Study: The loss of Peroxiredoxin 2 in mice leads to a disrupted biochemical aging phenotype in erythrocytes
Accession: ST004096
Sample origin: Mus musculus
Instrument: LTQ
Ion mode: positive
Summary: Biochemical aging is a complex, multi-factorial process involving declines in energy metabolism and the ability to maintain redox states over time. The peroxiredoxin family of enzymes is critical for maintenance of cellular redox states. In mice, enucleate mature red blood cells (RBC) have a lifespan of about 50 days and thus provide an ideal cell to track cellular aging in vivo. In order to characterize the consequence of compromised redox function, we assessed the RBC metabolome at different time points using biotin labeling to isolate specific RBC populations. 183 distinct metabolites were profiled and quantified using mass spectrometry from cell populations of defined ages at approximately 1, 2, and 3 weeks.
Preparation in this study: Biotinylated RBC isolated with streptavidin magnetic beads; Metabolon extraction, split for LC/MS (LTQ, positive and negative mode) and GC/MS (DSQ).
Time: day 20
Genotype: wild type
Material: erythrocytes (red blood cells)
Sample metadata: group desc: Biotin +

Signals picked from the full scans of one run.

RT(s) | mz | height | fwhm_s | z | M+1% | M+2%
349 | 177.0 | 2.0e4 | 11 | - | - | -
349 | 361.4 | 1.6e4 | 4 | - | - | -
349 | 819.6 | 1.4e4 | 3 | - | - | -
349 | 445.4 | 1.2e4 | 4 | - | - | -
349 | 226.2 | 1.1e4 | 4 | - | - | -
349 | 818.7 | 1.1e4 | 3 | - | - | -
349 | 844.9 | 9.7e3 | 4 | - | - | -
349 | 887.1 | 9.6e3 | 4 | - | - | -
349 | 886.1 | 8.7e3 | 6 | - | - | -
349 | 264.2 | 8.4e3 | 8 | - | - | -
349 | 315.1 | 8.2e3 | 3 | - | - | -
349 | 444.0 | 7.4e3 | 3 | - | - | -
349 | 238.2 | 6.4e3 | 4 | - | - | -
349 | 955.2 | 6.4e3 | 3 | - | - | -
350 | 426.2 | 2.6e4 | 5 | - | - | -
350 | 604.5 | 1.8e4 | 5 | - | - | -
350 | 854.6 | 1.7e4 | 2 | - | - | -
350 | 215.1 | 1.7e4 | 6 | - | - | -
350 | 829.2 | 1.6e4 | 3 | - | - | -
350 | 219.1 | 1.4e4 | 4 | - | - | -
350 | 913.3 | 1.4e4 | 2 | - | - | -
350 | 178.2 | 1.3e4 | 5 | - | - | -
350 | 292.4 | 1.3e4 | 3 | - | - | -
350 | 686.5 | 1.1e4 | 2 | - | - | -
350 | 850.4 | 1.0e4 | 2 | - | - | -
350 | 365.3 | 9.5e3 | 9 | - | - | -
350 | 848.4 | 9.4e3 | 4 | - | - | -
350 | 889.1 | 9.2e3 | 3 | - | - | -
350 | 467.1 | 8.2e3 | 8 | - | - | -
350 | 446.3 | 8.0e3 | 2 | - | - | -
350 | 546.5 | 7.5e3 | 5 | - | - | -
350 | 492.1 | 7.3e3 | 2 | - | - | -
350 | 890.4 | 7.2e3 | 6 | - | - | -
350 | 897.9 | 3.3e4 | 5 | 1 | 39 | -
350 | 477.9 | 2.7e4 | 4 | - | - | -
350 | 435.5 | 2.5e4 | 5 | - | - | -
350 | 399.4 | 2.3e4 | 8 | - | - | -
350 | 232.1 | 1.7e4 | 8 | - | - | -
350 | 409.2 | 1.6e4 | 5 | - | - | -
350 | 900.2 | 1.5e4 | 5 | - | - | -
350 | 642.5 | 1.4e4 | 3 | - | - | -
350 | 371.1 | 1.3e4 | 5 | - | - | -
350 | 528.3 | 1.2e4 | 8 | - | - | -
350 | 876.3 | 1.2e4 | 3 | - | - | -
350 | 193.2 | 1.2e4 | 6 | - | - | -
350 | 302.2 | 1.1e4 | 8 | - | - | -
350 | 222.1 | 1.1e4 | 6 | - | - | -
350 | 720.7 | 9.9e3 | 3 | - | - | -
350 | 375.4 | 9.5e3 | 4 | - | - | -
350 | 610.0 | 9.3e3 | 4 | - | - | -
350 | 480.3 | 8.5e3 | 5 | - | - | -
350 | 705.9 | 8.3e3 | 5 | - | - | -
350 | 894.4 | 8.1e3 | 5 | - | - | -
350 | 881.5 | 7.5e3 | 4 | - | - | -
350 | 512.2 | 7.0e3 | 4 | - | - | -
350 | 838.7 | 3.7e4 | 4 | - | - | -
350 | 370.2 | 3.1e4 | 3 | - | - | -
350 | 194.2 | 1.7e4 | 4 | - | - | -
350 | 148.2 | 1.6e4 | 7 | - | - | -
350 | 439.3 | 1.1e4 | 3 | - | - | -
350 | 348.4 | 1.1e4 | 3 | - | - | -
350 | 495.6 | 1.0e4 | 4 | - | - | -
350 | 632.4 | 9.9e3 | 5 | - | - | -
350 | 309.4 | 9.9e3 | 6 | - | - | -
350 | 375.1 | 9.6e3 | 6 | - | - | -
350 | 267.3 | 7.9e3 | 10 | - | - | -
350 | 249.3 | 7.9e3 | 4 | - | - | -
350 | 912.1 | 7.1e3 | 6 | - | - | -
351 | 411.2 | 4.6e4 | 6 | - | - | -
351 | 168.1 | 3.1e4 | 9 | - | - | -
351 | 882.5 | 2.5e4 | 4 | 1 | 40 | -
351 | 866.2 | 2.0e4 | 7 | - | - | -
351 | 369.4 | 1.6e4 | 7 | - | - | -
351 | 315.4 | 1.1e4 | 5 | - | - | -
351 | 221.1 | 1.0e4 | 2 | - | - | -
351 | 612.1 | 1.0e4 | 3 | - | - | -
351 | 429.3 | 1.0e4 | 5 | - | - | -
351 | 287.0 | 9.5e3 | 4 | - | - | -
351 | 826.1 | 8.2e3 | 6 | - | - | -
351 | 712.1 | 8.0e3 | 4 | - | - | -
351 | 520.5 | 7.8e3 | 3 | - | - | -
351 | 634.2 | 7.6e3 | 6 | - | - | -
351 | 897.6 | 5.3e4 | 4 | 1 | 39 | -
351 | 623.7 | 2.6e4 | 4 | - | - | -
351 | 338.1 | 2.1e4 | 6 | - | - | -
351 | 554.4 | 1.8e4 | 2 | - | - | -
351 | 387.3 | 1.7e4 | 7 | - | - | -
351 | 304.2 | 1.7e4 | 7 | - | - | -
351 | 254.2 | 1.6e4 | 3 | - | - | -
351 | 822.7 | 1.6e4 | 6 | - | - | -
351 | 301.1 | 1.5e4 | 4 | - | - | -
351 | 433.3 | 1.4e4 | 3 | - | - | -
351 | 425.8 | 1.4e4 | 3 | - | - | -
351 | 436.2 | 1.3e4 | 6 | - | - | -
351 | 192.1 | 1.3e4 | 4 | - | - | -
351 | 598.5 | 1.3e4 | 2 | - | - | -
351 | 153.1 | 1.2e4 | 2 | - | - | -
351 | 242.3 | 1.2e4 | 2 | - | - | -
351 | 358.3 | 1.1e4 | 5 | - | - | -
351 | 303.3 | 9.6e3 | 4 | - | - | -
351 | 559.7 | 8.9e3 | 2 | - | - | -
351 | 626.1 | 7.3e3 | 4 | - | - | -
351 | 250.2 | 6.8e3 | 4 | - | - | -
351 | 113.2 | 6.5e3 | 6 | - | - | -
351 | 115.3 | 6.4e3 | 4 | - | - | -
352 | 790.5 | 4.6e4 | 5 | 1 | 38 | -
352 | 867.6 | 3.6e4 | 4 | - | - | -
352 | 284.3 | 2.5e4 | 2 | - | - | -
352 | 624.2 | 1.5e4 | 5 | - | - | -
352 | 258.0 | 1.5e4 | 2 | - | - | -
352 | 861.5 | 1.2e4 | 8 | - | - | -
352 | 776.5 | 1.1e4 | 4 | - | - | -
352 | 717.4 | 1.1e4 | 4 | - | - | -
352 | 849.4 | 1.1e4 | 4 | - | - | -
352 | 885.0 | 1.0e4 | 5 | - | - | -
352 | 556.3 | 9.4e3 | 4 | - | - | -
352 | 883.3 | 9.2e3 | 3 | - | - | -
352 | 274.2 | 9.0e3 | 6 | - | - | -
352 | 679.9 | 9.0e3 | 2 | - | - | -
352 | 144.1 | 9.0e3 | 2 | - | - | -
352 | 973.4 | 6.6e3 | 3 | - | - | -
352 | 601.6 | 3.1e4 | 2 | - | - | -
352 | 927.2 | 2.1e4 | 4 | - | - | -
352 | 817.7 | 1.4e4 | 2 | - | - | -
352 | 447.2 | 1.2e4 | 3 | - | - | -
352 | 515.5 | 1.1e4 | 3 | - | - | -
352 | 270.4 | 9.1e3 | 2 | - | - | -
352 | 463.2 | 7.1e3 | 4 | - | - | -
352 | 954.4 | 6.2e3 | 3 | - | - | -
352 | 579.6 | 2.2e4 | 2 | - | - | -
352 | 466.3 | 1.4e4 | 3 | - | - | -
352 | 471.4 | 1.2e4 | 2 | - | - | -
352 | 777.5 | 1.1e4 | 3 | - | - | -
352 | 605.6 | 1.1e4 | 8 | - | - | -
352 | 862.5 | 1.1e4 | 8 | - | - | -
352 | 795.9 | 1.0e4 | 3 | - | - | -
352 | 904.3 | 9.6e3 | 3 | - | - | -
352 | 105.1 | 8.2e3 | 13 | - | - | -
352 | 380.1 | 7.6e3 | 9 | - | - | -
352 | 275.3 | 7.1e3 | 2 | - | - | -
353 | 926.5 | 3.1e4 | 4 | - | - | -
353 | 557.4 | 2.7e4 | 2 | 1 | 59 | -
353 | 535.5 | 1.8e4 | 2 | - | - | -
353 | 163.1 | 1.7e4 | 7 | - | - | -
353 | 422.2 | 1.4e4 | 4 | - | - | -
353 | 801.8 | 1.3e4 | 5 | - | - | -
353 | 918.4 | 1.0e4 | 3 | - | - | -
353 | 520.2 | 9.6e3 | 4 | - | - | -
353 | 342.3 | 9.3e3 | 8 | - | - | -
353 | 330.6 | 7.9e3 | 5 | - | - | -
353 | 835.4 | 7.2e3 | 2 | - | - | -
353 | 871.0 | 6.6e3 | 2 | - | - | -
353 | 816.3 | 4.1e4 | 5 | - | - | -
353 | 858.7 | 1.9e4 | 5 | - | - | -
353 | 911.6 | 1.4e4 | 6 | - | - | -
353 | 848.2 | 1.1e4 | 5 | - | - | -
353 | 929.2 | 8.9e3 | 5 | - | - | -
353 | 893.9 | 7.6e3 | 3 | - | - | -
353 | 261.3 | 7.4e3 | 2 | - | - | -
353 | 688.5 | 7.3e3 | 1 | - | - | -
353 | 453.2 | 6.9e3 | 2 | - | - | -
354 | 803.2 | 4.9e4 | 3 | 1 | 46 | 22
354 | 405.6 | 3.0e4 | 2 | - | - | -
354 | 498.2 | 1.6e4 | 7 | - | - | -
354 | 404.7 | 1.4e4 | 3 | - | - | -
354 | 889.1 | 9.4e3 | 2 | - | - | -
354 | 963.3 | 7.1e3 | 3 | - | - | -
354 | 406.4 | 4.0e4 | 2 | - | - | -
354 | 766.4 | 2.9e4 | 5 | 1 | 54 | -
354 | 794.8 | 1.8e4 | 5 | - | - | -
354 | 637.5 | 8.1e3 | 6 | - | - | -
354 | 296.7 | 6.3e3 | 2 | - | - | -
354 | 823.4 | 7.3e3 | 4 | - | - | -
355 | 388.1 | 2.5e4 | 4 | - | - | -
355 | 896.6 | 1.3e4 | 3 | - | - | -
355 | 371.2 | 9.0e3 | 6 | - | - | -
355 | 956.1 | 1.8e4 | 4 | - | - | -
355 | 286.1 | 1.5e4 | 2 | - | - | -
355 | 773.4 | 1.4e4 | 5 | - | - | -
355 | 366.4 | 9.0e3 | 3 | - | - | -
355 | 912.6 | 6.5e3 | 3 | - | - | -
356 | 312.3 | 7.0e3 | 2 | - | - | -
356 | 820.2 | 6.9e3 | 3 | - | - | -
356 | 292.2 | 6.4e3 | 4 | - | - | -
356 | 898.7 | 6.3e3 | 4 | - | - | -
356 | 955.4 | 1.9e4 | 3 | - | - | -
356 | 643.4 | 1.2e4 | 2 | - | - | -
357 | 940.5 | 1.1e4 | 4 | 1 | 44 | -
357 | 927.8 | 1.1e4 | 4 | 1 | 40 | -
357 | 774.4 | 7.2e3 | 5 | - | - | -
357 | 773.7 | 9.2e3 | 3 | - | - | -
357 | 971.0 | 8.9e3 | 3 | - | - | -
357 | 815.5 | 3.6e4 | 12 | - | - | -
357 | 795.3 | 1.9e4 | 2 | - | - | -
357 | 830.2 | 1.8e4 | 2 | - | - | -
357 | 332.4 | 1.2e4 | 2 | - | - | -
357 | 409.3 | 1.2e4 | 2 | - | - | -
357 | 821.6 | 1.1e4 | 5 | - | - | -
357 | 343.3 | 7.9e3 | 2 | - | - | -
357 | 862.4 | 7.4e3 | 2 | - | - | -
